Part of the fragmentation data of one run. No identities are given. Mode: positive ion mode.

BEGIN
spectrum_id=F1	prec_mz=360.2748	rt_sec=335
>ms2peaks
> 360.278 999
> 85.028 479
> 145.048 101
> 339.666 52
> 305.165 49
> 213.093 47
> 273.924 46
> 101.064 44
> 159.042 44
> 320.884 44
END

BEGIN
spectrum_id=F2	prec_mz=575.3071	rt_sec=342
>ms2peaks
> 259.263 999
> 184.073 771
> 104.108 576
> 417.277 542
> 241.254 347
> 540.294 323
> 558.321 300
> 260.269 281
> 166.058 252
> 101.027 243
END

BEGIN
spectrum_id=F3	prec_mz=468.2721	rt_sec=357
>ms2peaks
> 468.271 999
> 245.088 711
> 296.257 366
> 278.252 284
> 314.267 284
> 217.195 259
> 419.121 251
> 407.224 243
> 437.250 222
> 371.293 214
END

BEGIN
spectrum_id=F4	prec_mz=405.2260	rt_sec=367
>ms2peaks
> 405.226 999
> 105.071 167
> 202.109 124
> 239.088 111
> 337.113 81
> 93.089 78
> 350.031 78
> 311.197 67
> 211.082 65
> 166.988 60
END

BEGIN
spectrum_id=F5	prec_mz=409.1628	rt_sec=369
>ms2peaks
> 409.165 999
> 407.242 214
> 260.144 76
> 207.137 74
> 295.109 73
> 391.785 71
> 276.091 66
> 345.806 66
> 330.147 62
> 234.912 60
END

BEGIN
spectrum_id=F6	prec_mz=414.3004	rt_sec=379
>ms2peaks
> 414.295 999
> 133.101 248
> 299.110 209
> 76.038 202
> 211.128 195
> 151.149 191
> 314.077 174
> 215.985 159
> 339.264 156
> 158.078 142
END

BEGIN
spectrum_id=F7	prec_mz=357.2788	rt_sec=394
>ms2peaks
> 357.281 999
> 85.029 345
> 117.069 255
> 339.243 239
> 147.116 195
> 119.087 172
> 161.133 160
> 195.134 153
> 243.102 144
> 133.101 140
END

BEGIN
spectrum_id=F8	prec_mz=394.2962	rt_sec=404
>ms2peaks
> 394.300 999
> 338.116 110
> 191.031 108
> 324.921 108
> 339.226 94
> 173.129 92
> 189.165 92
> 209.129 88
> 392.259 88
> 84.056 86
END

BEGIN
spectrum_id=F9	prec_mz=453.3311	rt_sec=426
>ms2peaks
> 357.284 999
> 358.282 284
> 415.287 257
> 416.291 179
> 375.297 168
> 184.079 118
> 262.194 116
> 355.256 113
> 431.238 111
> 405.728 100
END

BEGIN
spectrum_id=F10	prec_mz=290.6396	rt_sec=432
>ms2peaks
> 104.108 999
> 184.072 686
> 240.098 412
> 112.991 320
> 136.935 231
> 125.000 219
> 118.922 212
> 145.104 207
> 192.955 205
> 180.959 178
END

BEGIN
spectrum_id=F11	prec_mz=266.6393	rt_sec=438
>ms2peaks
> 104.108 999
> 184.074 917
> 240.099 897
> 112.991 588
> 131.001 568
> 210.969 445
> 158.040 383
> 86.095 376
> 124.998 335
> 136.928 274
END

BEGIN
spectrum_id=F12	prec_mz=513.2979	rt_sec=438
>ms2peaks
> 457.231 999
> 104.107 937
> 513.298 407
> 184.074 302
> 146.981 299
> 458.238 287
> 86.099 262
> 511.328 104
> 311.261 93
> 105.112 88
END

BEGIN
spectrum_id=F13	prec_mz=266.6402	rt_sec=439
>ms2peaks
> 167.045 999
> 104.109 940
> 112.987 700
> 162.946 591
> 98.098 387
> 226.025 350
> 168.052 343
> 184.074 335
> 98.982 306
> 154.937 284
END

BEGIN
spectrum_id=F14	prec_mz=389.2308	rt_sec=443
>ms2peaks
> 389.233 999
> 387.180 142
> 243.097 132
> 116.058 119
> 299.093 116
> 367.164 116
> 345.235 108
> 257.153 106
> 184.065 101
> 381.118 101
END

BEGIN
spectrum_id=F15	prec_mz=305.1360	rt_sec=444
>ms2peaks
> 305.140 999
> 205.084 77
> 259.164 77
> 269.150 77
> 135.114 72
> 163.121 64
> 143.002 58
> 145.055 58
> 249.067 56
> 123.112 55
END

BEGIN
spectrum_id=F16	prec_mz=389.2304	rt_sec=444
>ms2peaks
> 389.230 999
> 206.090 130
> 107.049 120
> 284.162 107
> 358.056 107
> 294.983 104
> 212.087 101
> 185.138 93
> 136.928 88
> 125.096 85
END

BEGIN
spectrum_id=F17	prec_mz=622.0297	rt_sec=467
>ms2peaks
> 622.029 999
> 540.005 131
> 269.938 49
> 247.930 41
> 620.278 29
> 455.987 28
> 558.018 28
> 245.937 26
> 393.966 26
> 331.951 25
END

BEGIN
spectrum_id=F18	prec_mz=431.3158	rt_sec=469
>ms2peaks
> 431.313 999
> 395.292 291
> 413.285 287
> 147.119 263
> 97.065 236
> 184.072 228
> 190.099 193
> 109.103 189
> 383.237 185
> 379.356 177
END

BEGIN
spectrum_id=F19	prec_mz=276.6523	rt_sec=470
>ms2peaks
> 184.074 999
> 162.945 551
> 104.107 407
> 154.940 403
> 136.931 325
> 216.978 308
> 255.992 247
> 192.963 243
> 125.002 197
> 264.835 197
END

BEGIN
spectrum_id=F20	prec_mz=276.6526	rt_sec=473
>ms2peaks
> 104.107 999
> 184.073 807
> 112.992 474
> 198.966 353
> 95.087 338
> 118.920 333
> 221.122 308
> 180.955 298
> 136.935 282
> 139.030 272
END

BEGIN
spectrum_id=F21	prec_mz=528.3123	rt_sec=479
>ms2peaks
> 528.312 999
> 184.074 718
> 387.286 454
> 510.291 302
> 525.365 223
> 104.108 214
> 185.077 188
> 525.401 182
> 216.987 164
> 523.210 164
END

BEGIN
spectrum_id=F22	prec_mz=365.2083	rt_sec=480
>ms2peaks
> 365.209 999
> 184.071 162
> 219.205 127
> 162.958 125
> 363.246 120
> 197.087 110
> 124.999 105
> 149.063 105
> 219.142 105
> 268.819 102
END

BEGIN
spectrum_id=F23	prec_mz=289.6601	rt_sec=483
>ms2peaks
> 125.001 999
> 240.100 989
> 184.077 711
> 189.008 358
> 121.103 313
> 182.915 298
> 196.930 282
> 131.035 262
> 130.999 247
> 139.081 237
END

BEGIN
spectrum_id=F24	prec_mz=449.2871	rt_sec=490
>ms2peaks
> 449.286 999
> 429.338 235
> 401.350 138
> 184.071 133
> 387.339 117
> 447.340 105
> 255.206 79
> 411.325 69
> 259.208 67
> 163.145 64
END

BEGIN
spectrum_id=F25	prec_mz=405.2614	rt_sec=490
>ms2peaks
> 405.263 999
> 361.140 308
> 184.076 264
> 87.091 211
> 386.338 211
> 248.046 194
> 343.218 185
> 382.282 185
> 346.162 180
> 243.208 176
END

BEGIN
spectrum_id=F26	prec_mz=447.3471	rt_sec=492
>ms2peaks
> 255.210 999
> 411.319 900
> 445.292 702
> 447.353 692
> 109.102 633
> 387.324 623
> 162.948 613
> 273.216 584
> 429.334 544
> 151.113 534
END

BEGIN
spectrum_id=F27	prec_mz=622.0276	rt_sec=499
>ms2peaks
> 622.028 999
> 540.000 134
> 477.991 79
> 269.940 55
> 104.109 46
> 455.983 43
> 311.951 33
> 247.933 31
> 289.943 30
> 476.006 30
END

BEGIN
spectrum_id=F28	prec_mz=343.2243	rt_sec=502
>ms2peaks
> 325.216 999
> 184.073 302
> 343.221 233
> 303.234 227
> 326.218 103
> 135.079 102
> 257.181 81
> 147.048 79
> 163.151 76
> 191.108 75
END

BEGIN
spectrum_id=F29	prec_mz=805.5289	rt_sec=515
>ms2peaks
> 184.073 999
> 546.357 205
> 805.528 130
> 487.281 72
> 547.354 70
> 341.307 69
> 124.999 58
> 240.104 58
> 104.105 52
> 180.955 50
END

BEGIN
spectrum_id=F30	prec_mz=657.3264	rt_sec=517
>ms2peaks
> 657.326 999
> 329.175 169
> 211.095 139
> 159.039 130
> 559.390 111
> 654.417 106
> 287.121 102
> 446.228 102
> 598.307 102
> 206.111 93
END

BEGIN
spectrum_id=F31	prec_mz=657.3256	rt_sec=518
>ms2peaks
> 657.320 999
> 184.078 252
> 211.094 202
> 583.254 175
> 596.375 175
> 180.055 141
> 341.305 135
> 598.298 135
> 124.999 133
> 159.046 124
END

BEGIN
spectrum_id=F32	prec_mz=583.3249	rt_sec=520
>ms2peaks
> 184.073 999
> 341.303 415
> 580.391 407
> 155.009 306
> 526.290 171
> 421.266 162
> 581.410 113
> 317.058 111
> 429.237 111
> 312.669 107
END

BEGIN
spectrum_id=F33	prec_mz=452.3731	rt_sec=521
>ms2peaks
> 452.375 999
> 85.030 247
> 184.072 128
> 111.115 103
> 86.099 81
> 231.219 74
> 298.259 74
> 434.942 74
> 434.271 71
> 142.988 70
END

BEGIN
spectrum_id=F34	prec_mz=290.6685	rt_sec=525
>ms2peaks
> 282.168 999
> 104.107 670
> 184.073 569
> 159.120 306
> 85.099 267
> 174.031 205
> 167.045 194
> 288.082 194
> 112.987 190
> 289.113 166
END

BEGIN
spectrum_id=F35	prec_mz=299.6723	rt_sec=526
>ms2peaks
> 299.673 999
> 162.945 483
> 281.254 436
> 104.105 429
> 296.059 382
> 263.240 349
> 291.186 349
> 118.921 261
> 280.146 261
> 87.102 255
END

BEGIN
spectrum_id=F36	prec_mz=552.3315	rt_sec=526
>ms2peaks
> 184.074 999
> 550.384 342
> 552.337 97
> 185.075 93
> 506.360 91
> 104.108 72
> 524.374 58
> 124.997 57
> 549.372 47
> 507.359 38
END

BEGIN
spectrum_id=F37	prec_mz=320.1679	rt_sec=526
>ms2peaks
> 184.072 999
> 301.162 982
> 272.992 861
> 125.060 844
> 85.064 809
> 210.966 792
> 309.191 792
> 147.118 740
> 267.275 723
> 172.954 706
END

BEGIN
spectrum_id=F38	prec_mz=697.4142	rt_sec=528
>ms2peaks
> 697.415 999
> 184.074 683
> 125.000 53
> 525.374 41
> 694.482 39
> 695.466 35
> 234.190 32
> 227.091 32
> 227.122 30
> 228.093 28
END

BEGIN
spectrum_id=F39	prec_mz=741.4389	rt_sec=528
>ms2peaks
> 184.074 999
> 741.438 793
> 185.078 71
> 507.250 71
> 738.495 59
> 186.076 52
> 238.114 49
> 253.981 49
> 735.939 48
> 620.264 47
END

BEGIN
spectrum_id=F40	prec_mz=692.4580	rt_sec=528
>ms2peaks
> 692.457 999
> 184.073 371
> 277.214 163
> 637.346 110
> 89.058 94
> 211.129 87
> 104.108 80
> 316.992 78
> 157.059 77
> 233.187 77
END

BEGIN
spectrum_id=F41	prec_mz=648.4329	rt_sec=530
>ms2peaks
> 184.072 999
> 648.433 608
> 646.409 539
> 233.194 94
> 277.223 87
> 147.082 73
> 104.107 63
> 185.078 63
> 125.003 45
> 133.084 45
END

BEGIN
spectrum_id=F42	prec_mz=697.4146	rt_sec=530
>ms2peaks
> 184.073 999
> 697.418 803
> 125.001 70
> 695.465 42
> 104.107 35
> 657.246 35
> 86.098 34
> 505.832 34
> 121.063 33
> 303.932 33
END

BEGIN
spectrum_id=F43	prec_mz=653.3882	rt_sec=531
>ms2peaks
> 653.385 999
> 184.074 196
> 650.443 48
> 165.093 38
> 473.343 35
> 606.050 35
> 462.388 34
> 337.244 30
> 445.198 30
> 405.277 28
END

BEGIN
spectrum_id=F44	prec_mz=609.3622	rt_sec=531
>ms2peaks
> 609.359 999
> 184.075 237
> 606.427 63
> 607.427 40
> 125.002 26
> 546.387 25
> 104.103 23
> 245.224 20
> 129.069 19
> 199.151 18
END

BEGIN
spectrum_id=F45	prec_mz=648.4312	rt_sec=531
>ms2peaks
> 184.074 999
> 646.412 390
> 648.429 252
> 185.077 157
> 124.998 79
> 86.096 67
> 133.089 54
> 165.094 52
> 478.328 46
> 140.068 44
END

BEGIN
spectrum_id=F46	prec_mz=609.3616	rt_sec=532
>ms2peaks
> 609.362 999
> 606.420 112
> 184.072 108
> 607.433 46
> 183.059 29
> 86.098 26
> 321.258 26
> 296.173 24
> 487.277 22
> 395.130 22
END

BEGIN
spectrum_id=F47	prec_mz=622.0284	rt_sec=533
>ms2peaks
> 622.029 999
> 540.005 100
> 245.936 83
> 184.075 70
> 227.922 67
> 558.012 60
> 289.938 54
> 288.932 51
> 229.919 50
> 246.922 49
END

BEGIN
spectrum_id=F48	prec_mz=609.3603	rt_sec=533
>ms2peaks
> 609.361 999
> 184.074 253
> 606.402 119
> 607.416 81
> 271.107 53
> 470.785 50
> 181.088 47
> 417.331 46
> 579.875 45
> 139.038 45
END

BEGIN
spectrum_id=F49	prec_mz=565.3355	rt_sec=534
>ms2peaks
> 565.335 999
> 184.074 37
> 193.122 31
> 245.127 29
> 479.260 28
> 558.804 28
> 563.373 28
> 562.387 28
> 453.205 26
> 173.051 26
END

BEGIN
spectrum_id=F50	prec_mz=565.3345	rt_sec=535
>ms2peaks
> 565.337 999
> 562.401 151
> 184.075 124
> 135.086 77
> 297.143 62
> 131.070 61
> 267.119 59
> 527.313 58
> 159.968 54
> 235.022 54
END

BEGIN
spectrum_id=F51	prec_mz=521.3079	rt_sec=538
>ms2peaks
> 184.074 999
> 521.308 481
> 104.107 275
> 518.365 98
> 124.999 69
> 506.360 68
> 86.096 47
> 185.075 35
> 341.302 33
> 519.408 31
END

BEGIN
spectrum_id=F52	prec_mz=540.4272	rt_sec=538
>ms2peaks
> 540.425 999
> 340.322 898
> 184.075 410
> 283.262 290
> 366.333 240
> 538.389 230
> 341.328 168
> 123.119 147
> 380.275 120
> 498.498 120
END

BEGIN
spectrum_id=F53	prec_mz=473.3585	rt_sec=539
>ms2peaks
> 379.286 999
> 339.227 688
> 284.170 679
> 184.069 669
> 461.344 622
> 471.325 594
> 303.239 547
> 377.270 509
> 163.153 462
> 90.980 434
END

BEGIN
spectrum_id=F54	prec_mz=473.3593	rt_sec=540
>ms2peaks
> 473.355 999
> 471.321 78
> 123.117 60
> 455.356 58
> 185.072 55
> 243.138 55
> 161.131 54
> 361.273 53
> 261.191 51
> 187.144 48
END

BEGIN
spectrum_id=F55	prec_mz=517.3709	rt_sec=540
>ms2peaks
> 517.370 999
> 514.356 83
> 240.103 65
> 95.086 64
> 515.366 60
> 104.108 56
> 389.288 49
> 306.158 40
> 184.075 38
> 218.136 38
END

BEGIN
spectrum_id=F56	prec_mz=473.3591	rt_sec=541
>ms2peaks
> 121.067 999
> 184.070 767
> 95.087 721
> 437.340 666
> 203.180 619
> 171.118 601
> 169.105 564
> 456.362 555
> 134.106 536
> 455.276 536
END

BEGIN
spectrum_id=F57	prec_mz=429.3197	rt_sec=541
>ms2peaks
> 429.318 999
> 85.028 55
> 271.152 51
> 367.287 35
> 373.265 35
> 427.365 28
> 313.210 27
> 371.233 27
> 349.206 24
> 385.314 24
END

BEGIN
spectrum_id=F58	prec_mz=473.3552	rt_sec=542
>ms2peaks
> 473.349 999
> 184.072 155
> 191.154 78
> 201.132 74
> 147.066 61
> 345.173 61
> 297.273 60
> 399.181 59
> 132.101 58
> 377.267 56
END

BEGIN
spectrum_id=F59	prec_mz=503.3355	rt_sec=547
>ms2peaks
> 503.334 999
> 501.405 197
> 501.356 185
> 371.771 170
> 465.365 164
> 501.266 114
> 441.314 108
> 315.188 106
> 412.696 104
> 489.360 104
END

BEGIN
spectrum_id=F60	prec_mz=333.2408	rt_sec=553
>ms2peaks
> 333.241 999
> 135.081 75
> 183.116 53
> 193.146 53
> 204.899 42
> 175.002 41
> 184.071 31
> 81.073 30
> 117.071 28
> 315.226 27
END

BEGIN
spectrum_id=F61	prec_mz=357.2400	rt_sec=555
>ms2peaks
> 357.241 999
> 184.071 95
> 202.110 77
> 355.262 55
> 189.133 53
> 155.081 44
> 173.101 43
> 327.250 41
> 89.039 38
> 264.266 37
END

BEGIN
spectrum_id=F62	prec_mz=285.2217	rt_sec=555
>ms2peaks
> 285.224 999
> 283.263 265
> 252.904 246
> 212.117 204
> 275.692 151
> 83.084 140
> 85.103 140
> 82.075 132
> 90.064 132
> 155.083 132
END

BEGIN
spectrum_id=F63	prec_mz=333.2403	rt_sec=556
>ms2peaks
> 333.238 999
> 331.321 158
> 331.206 118
> 189.040 114
> 121.013 107
> 77.005 104
> 150.133 88
> 221.878 88
> 313.206 86
> 261.035 83
END

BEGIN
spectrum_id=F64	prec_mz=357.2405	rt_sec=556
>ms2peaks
> 357.241 999
> 355.276 114
> 313.248 112
> 253.120 103
> 231.160 101
> 184.076 85
> 145.102 80
> 175.023 80
> 271.950 80
> 333.959 80
END

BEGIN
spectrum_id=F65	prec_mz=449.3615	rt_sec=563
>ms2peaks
> 184.073 999
> 431.355 793
> 449.356 763
> 389.341 510
> 447.370 400
> 413.351 354
> 315.270 270
> 243.217 266
> 105.069 253
> 447.310 253
END

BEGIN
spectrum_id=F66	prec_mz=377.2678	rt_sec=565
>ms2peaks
> 377.265 999
> 357.285 168
> 317.255 118
> 97.064 110
> 102.094 110
> 123.113 95
> 155.088 95
> 139.114 92
> 318.249 88
> 375.192 88
END

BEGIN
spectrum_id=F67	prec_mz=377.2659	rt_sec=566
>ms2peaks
> 377.267 999
> 236.229 99
> 171.116 88
> 187.144 84
> 213.129 84
> 357.280 76
> 317.257 75
> 195.137 73
> 119.086 71
> 89.057 67
END

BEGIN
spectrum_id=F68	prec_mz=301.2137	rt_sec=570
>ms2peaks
> 301.216 999
> 280.180 125
> 251.133 118
> 264.238 118
> 81.068 115
> 175.128 115
> 264.135 115
> 257.191 110
> 210.077 105
> 203.895 102
END

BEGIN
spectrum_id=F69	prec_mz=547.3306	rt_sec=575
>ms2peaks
> 375.173 999
> 487.296 901
> 319.111 567
> 263.046 516
> 488.299 350
> 376.175 330
> 431.235 328
> 432.240 210
> 264.049 133
> 509.281 80
END

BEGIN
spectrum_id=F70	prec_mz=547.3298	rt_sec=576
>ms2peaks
> 375.172 999
> 487.298 692
> 263.047 544
> 431.237 400
> 319.109 359
> 488.300 242
> 376.177 187
> 184.072 123
> 432.236 107
> 509.276 105
END

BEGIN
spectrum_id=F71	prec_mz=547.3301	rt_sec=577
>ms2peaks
> 375.172 999
> 487.298 780
> 263.047 526
> 319.110 526
> 431.236 306
> 488.302 284
> 376.173 176
> 432.242 165
> 320.111 116
> 184.074 97
END

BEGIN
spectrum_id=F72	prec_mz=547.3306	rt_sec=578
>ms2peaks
> 375.173 999
> 487.297 981
> 263.047 609
> 319.112 476
> 431.236 470
> 488.302 410
> 184.074 292
> 376.178 223
> 432.239 138
> 509.282 123
END

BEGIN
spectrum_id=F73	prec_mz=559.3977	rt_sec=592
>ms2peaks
> 559.398 999
> 557.384 289
> 184.075 131
> 93.069 55
> 135.115 55
> 557.307 54
> 556.363 53
> 225.187 52
> 543.394 51
> 187.100 43
END

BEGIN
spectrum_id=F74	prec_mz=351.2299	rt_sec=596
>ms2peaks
> 184.073 999
> 264.273 262
> 351.229 233
> 265.263 149
> 349.266 141
> 124.999 106
> 331.319 90
> 344.286 78
> 153.124 75
> 343.281 75
END

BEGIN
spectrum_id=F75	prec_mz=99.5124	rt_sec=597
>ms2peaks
> 97.009 999
> 88.004 371
> 98.009 335
> 89.003 82
> 78.997 78
> 88.023 67
END

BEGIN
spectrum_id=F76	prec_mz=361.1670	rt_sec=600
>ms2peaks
> 361.171 999
> 229.036 584
> 209.010 482
> 211.028 411
> 167.006 372
> 185.012 364
> 241.037 364
> 189.001 357
> 225.021 357
> 163.004 321
END

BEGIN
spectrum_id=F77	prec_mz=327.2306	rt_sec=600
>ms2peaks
> 327.233 999
> 291.227 160
> 161.137 83
> 282.287 83
> 294.180 83
> 194.141 77
> 226.078 77
> 255.178 77
> 111.080 75
> 273.132 75
END

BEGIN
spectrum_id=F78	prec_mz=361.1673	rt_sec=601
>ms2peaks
> 361.171 999
> 189.008 689
> 185.010 551
> 170.995 455
> 229.035 409
> 263.058 310
> 231.033 300
> 140.992 287
> 166.999 257
> 201.006 250
END

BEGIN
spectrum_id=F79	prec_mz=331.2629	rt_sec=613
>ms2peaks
> 331.267 999
> 145.104 357
> 117.070 332
> 131.088 332
> 161.131 298
> 121.099 294
> 81.070 264
> 329.164 256
> 253.052 227
> 93.069 218
END

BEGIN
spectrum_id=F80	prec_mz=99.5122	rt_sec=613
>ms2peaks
> 97.009 999
> 88.004 464
> 98.009 131
> 89.002 129
> 83.995 79
> 78.998 59
> 77.996 46
END

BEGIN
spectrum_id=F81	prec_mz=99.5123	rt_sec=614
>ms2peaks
> 97.009 999
> 88.004 957
> 98.012 101
> 85.023 79
> 89.001 64
> 96.950 64
END

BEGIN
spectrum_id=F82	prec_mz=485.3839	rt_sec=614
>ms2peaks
> 109.101 999
> 467.379 961
> 431.356 718
> 127.111 699
> 169.122 699
> 281.245 618
> 161.130 612
> 133.102 593
> 279.234 580
> 468.370 580
END

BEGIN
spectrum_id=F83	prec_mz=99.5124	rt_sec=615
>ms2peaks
> 97.011 999
> 98.008 392
> 88.004 345
> 89.005 142
> 97.110 68
> 79.994 62
> 78.999 57
> 87.954 52
> 88.091 44
> 88.050 21
END

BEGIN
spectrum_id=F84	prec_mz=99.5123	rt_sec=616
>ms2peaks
> 97.010 999
> 88.005 620
> 78.998 184
> 83.998 100
> 98.006 55
> 89.002 49
> 97.953 35
> 97.063 31
END

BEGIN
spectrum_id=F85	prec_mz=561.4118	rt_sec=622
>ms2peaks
> 561.409 999
> 559.398 879
> 225.183 120
> 141.132 86
> 337.237 77
> 263.234 74
> 545.429 71
> 558.374 67
> 339.244 58
> 197.190 50
END

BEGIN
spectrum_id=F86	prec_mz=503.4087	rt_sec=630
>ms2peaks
> 503.406 999
> 501.363 477
> 184.074 465
> 149.130 307
> 279.137 307
> 487.410 296
> 131.085 247
> 501.268 241
> 149.064 238
> 119.084 210
END

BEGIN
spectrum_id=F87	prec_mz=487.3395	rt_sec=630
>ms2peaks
> 487.340 999
> 245.151 924
> 263.161 675
> 265.178 320
> 239.162 263
> 247.166 248
> 273.183 217
> 485.361 191
> 246.158 142
> 266.178 135
END

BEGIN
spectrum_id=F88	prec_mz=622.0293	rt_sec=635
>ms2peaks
> 622.030 999
> 540.010 141
> 184.074 85
> 619.488 56
> 558.018 54
> 393.963 44
> 289.944 43
> 373.964 36
> 269.942 36
> 245.936 34
END

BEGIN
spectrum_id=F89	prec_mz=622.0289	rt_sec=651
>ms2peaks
> 622.030 999
> 540.007 133
> 618.478 99
> 619.482 77
> 393.964 71
> 247.933 63
> 558.019 55
> 331.956 50
> 184.076 47
> 477.989 46
END

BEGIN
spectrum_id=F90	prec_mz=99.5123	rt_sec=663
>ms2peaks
> 97.009 999
> 88.005 647
> 89.002 273
> 78.998 155
> 97.070 72
> 79.997 70
> 98.001 57
> 96.921 33
END

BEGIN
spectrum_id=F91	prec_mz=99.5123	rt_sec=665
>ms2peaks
> 97.010 999
> 88.005 589
> 98.006 545
> 89.001 385
> 94.942 80
> 96.974 73
> 78.999 63
> 88.096 21
END

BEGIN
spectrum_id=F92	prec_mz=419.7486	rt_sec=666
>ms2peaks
> 184.073 999
> 86.097 645
> 140.986 322
> 163.012 282
> 265.072 257
> 125.001 245
> 358.168 241
> 181.024 222
> 361.169 196
> 207.059 157
END

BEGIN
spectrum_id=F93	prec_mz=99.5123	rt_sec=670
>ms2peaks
> 97.010 999
> 88.004 608
> 98.009 287
> 83.998 156
> 89.002 152
> 87.972 77
> 91.120 70
> 88.037 32
END

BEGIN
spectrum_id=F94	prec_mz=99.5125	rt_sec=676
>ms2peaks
> 97.010 999
> 98.007 471
> 88.003 413
> 89.003 155
> 84.946 106
> 79.000 82
> 90.004 33
END

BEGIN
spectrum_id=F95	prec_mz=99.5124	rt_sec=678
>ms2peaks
> 88.004 999
> 97.009 665
> 98.008 394
> 89.001 235
> 96.963 139
> 83.937 105
END

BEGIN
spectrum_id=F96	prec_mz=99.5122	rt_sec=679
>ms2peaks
> 97.010 999
> 88.004 620
> 79.000 268
> 98.003 157
> 79.020 60
> 96.987 52
> 89.002 35
> 97.103 21
END

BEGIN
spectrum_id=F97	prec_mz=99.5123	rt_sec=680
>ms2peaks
> 97.010 999
> 88.004 230
> 78.998 171
> 89.001 155
> 98.006 154
> 87.964 77
> 90.000 66
> 83.996 64
END

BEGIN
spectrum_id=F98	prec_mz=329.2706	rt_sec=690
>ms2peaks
> 184.073 999
> 236.238 392
> 86.097 204
> 185.074 202
> 124.999 121
> 256.263 95
> 264.269 81
> 329.270 73
> 270.294 47
> 209.100 44
END

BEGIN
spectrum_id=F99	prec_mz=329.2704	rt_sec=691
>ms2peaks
> 184.075 999
> 236.237 500
> 237.243 137
> 264.271 130
> 184.042 68
> 185.075 62
> 197.105 61
> 265.268 59
> 124.997 57
> 123.082 49
END

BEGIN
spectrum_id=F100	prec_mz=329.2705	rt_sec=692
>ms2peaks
> 184.073 999
> 236.236 504
> 264.269 191
> 125.001 99
> 329.275 82
> 265.267 68
> 123.114 58
> 256.262 58
> 231.890 52
> 200.884 50
END

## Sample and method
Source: Homo sapiens
MS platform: maXis 4G
Preparation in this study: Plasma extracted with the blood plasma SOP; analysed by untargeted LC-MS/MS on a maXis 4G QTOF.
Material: blood plasma
Clinical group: healthy
Title: Nobel twin study blood plasma
Keywords: blood, serum, twins, NAFLD, Cirrhosis
